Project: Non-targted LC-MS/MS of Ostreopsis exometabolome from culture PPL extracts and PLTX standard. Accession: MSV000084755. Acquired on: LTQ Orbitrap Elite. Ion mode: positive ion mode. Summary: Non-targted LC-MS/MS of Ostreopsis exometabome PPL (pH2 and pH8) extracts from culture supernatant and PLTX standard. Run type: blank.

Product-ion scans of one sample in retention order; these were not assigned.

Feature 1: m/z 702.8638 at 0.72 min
90.9763;342
158.9639;624
226.9511;999

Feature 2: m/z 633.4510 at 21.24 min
81.0696;933
93.0696;865
95.0853;954
119.0853;951
121.1009;868
131.0853;948
133.1009;918
145.1010;998
159.1166;953
173.1323;999

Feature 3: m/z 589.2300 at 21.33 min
457.2299;206
483.2122;281
484.2192;437
485.2247;689
486.2327;233
512.2158;320
513.2189;914
529.2139;567
545.2455;437
589.2347;999

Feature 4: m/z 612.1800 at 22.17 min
91.0569;999
167.0550;386
239.0943;490
241.0914;217
285.0084;339
287.0087;266
299.0607;408
301.0586;382
357.0670;262
420.9917;237

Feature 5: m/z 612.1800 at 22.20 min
91.0570;999
167.0551;370
239.0945;500
241.0914;208
285.0083;309
287.0097;225
299.0610;389
301.0587;350
357.0673;307
420.9922;235

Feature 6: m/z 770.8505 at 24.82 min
90.9763;249
158.9639;525
226.9511;999

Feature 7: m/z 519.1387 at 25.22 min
91.0575;205
133.8764;90
149.0455;117
167.0554;391
239.0955;80
279.3324;101
281.0533;102
299.0608;999
344.9760;310
404.0905;79
